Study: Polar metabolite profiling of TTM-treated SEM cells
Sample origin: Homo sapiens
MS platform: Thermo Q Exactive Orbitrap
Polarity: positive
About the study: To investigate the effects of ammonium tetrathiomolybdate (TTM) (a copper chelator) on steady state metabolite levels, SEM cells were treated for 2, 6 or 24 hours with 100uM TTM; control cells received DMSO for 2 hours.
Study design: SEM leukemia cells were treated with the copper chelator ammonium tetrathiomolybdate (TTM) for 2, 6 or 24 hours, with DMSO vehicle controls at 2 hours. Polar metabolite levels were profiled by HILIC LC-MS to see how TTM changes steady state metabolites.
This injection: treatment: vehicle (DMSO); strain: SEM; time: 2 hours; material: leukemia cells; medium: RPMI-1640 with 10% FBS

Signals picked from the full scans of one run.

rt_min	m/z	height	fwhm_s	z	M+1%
0.10	124.112	1.6e5	19	-	-
0.12	128.144	3.6e5	13	-	-
0.12	126.128	3.3e5	13	-	-
0.12	142.159	1.4e5	23	-	-
0.14	140.144	1.7e5	21	-	-
0.14	114.128	1.2e5	19	-	-
0.96	193.002	1.9e5	70	-	-
1.04	214.984	9.9e4	54	-	-
1.11	367.095	1.3e5	64	-	-
1.15	209.013	1.2e5	70	-	-
1.21	207.018	2.9e5	75	-	-
1.21	194.998	9.0e4	68	-	-
1.23	261.121	1.2e5	53	-	-
1.33	810.530	2.4e5	7	-	-
1.34	629.552	9.1e5	14	1	43
1.34	902.578	8.5e5	14	-	-
1.34	812.545	6.8e5	12	1	51
1.34	814.562	6.8e5	10	1	59
1.34	943.422	6.6e5	13	1	68
1.34	603.536	6.5e5	16	1	42
1.34	885.548	5.7e5	8	1	74
1.34	884.546	5.6e5	7	-	-
1.34	816.577	4.8e5	9	1	53
1.34	864.575	4.3e5	8	1	84
1.34	625.520	4.1e5	12	-	-
1.34	339.290	3.8e5	16	-	-
1.34	866.589	3.4e5	10	-	-
1.34	930.608	3.3e5	17	1	67
1.34	682.563	3.2e5	16	-	-
1.34	928.592	3.2e5	7	-	-
1.34	596.574	3.1e5	18	-	-
1.34	932.624	2.6e5	6	-	-
1.34	575.505	1.7e5	6	-	-
1.36	762.531	9.3e5	14	1	50
1.36	701.578	8.0e5	8	1	22
1.36	887.566	7.7e5	8	1	53
1.36	605.552	7.4e5	16	1	43
1.36	385.274	6.9e5	17	1	27
1.36	663.455	6.2e5	16	-	-
1.36	577.520	5.4e5	9	1	42
1.36	889.580	5.0e5	13	1	49
1.36	918.374	4.9e5	9	1	57
1.36	818.605	4.3e5	18	1	64
1.36	676.303	4.0e5	12	-	-
1.36	959.400	3.1e5	10	-	-
1.36	658.294	3.1e5	10	-	-
1.36	879.576	3.0e5	16	-	-
1.36	637.307	3.0e5	10	-	-
1.36	863.566	2.8e5	12	-	-
1.36	591.405	2.6e5	10	-	-
1.36	834.530	2.3e5	6	-	-
1.36	934.636	1.5e5	6	-	-
1.38	860.618	9.3e5	15	1	46
1.38	702.214	7.9e5	9	1	69
1.38	882.606	7.7e5	17	1	43
1.38	371.102	6.6e5	15	-	-
1.38	776.233	5.9e5	9	-	-
1.38	682.364	5.6e5	8	-	-
1.38	850.252	5.5e5	12	1	64
1.38	885.369	5.3e5	12	-	-
1.38	777.234	5.2e5	8	3	136
1.38	680.481	5.1e5	20	1	50
1.38	536.167	4.8e5	15	1	42
1.38	930.427	4.7e5	9	1	78
1.38	611.186	3.9e5	7	-	-
1.38	786.540	3.6e5	14	-	-
1.38	719.347	3.4e5	8	-	-
1.38	778.233	3.0e5	9	-	-
1.38	92.509	3.0e5	14	-	-
1.38	774.543	2.6e5	18	-	-
1.38	78.285	2.6e5	33	-	-
1.38	842.590	2.5e5	6	-	-
1.38	901.347	2.2e5	5	-	-
1.38	536.505	2.1e5	10	-	-
1.38	700.528	2.0e5	14	-	-
1.38	79.840	1.9e5	13	-	-
1.38	90.514	1.8e5	6	-	-
1.40	721.508	8.8e5	14	-	-
1.40	628.195	8.2e5	9	1	58
1.40	732.342	7.6e5	12	-	-
1.40	795.573	6.0e5	18	-	-
1.40	610.185	5.9e5	10	-	-
1.40	821.625	5.4e5	20	-	-
1.40	384.773	5.2e5	13	-	-
1.40	786.526	4.9e5	25	1	47
1.40	758.223	4.5e5	14	-	-
1.40	759.223	3.9e5	14	1	56
1.40	903.581	3.8e5	18	-	-
1.40	755.542	3.7e5	21	-	-
1.40	89.618	3.0e5	13	-	-
1.40	823.641	3.0e5	21	-	-
1.40	691.314	2.9e5	14	-	-
1.40	690.508	2.7e5	21	-	-
1.40	90.177	2.0e5	10	-	-
1.40	738.507	1.9e5	7	-	-
1.40	92.507	1.8e5	13	-	-
1.42	764.523	8.6e5	16	1	45
1.42	684.204	8.1e5	12	1	58
1.42	692.559	7.9e5	28	-	-
1.42	878.571	7.4e5	10	-	-
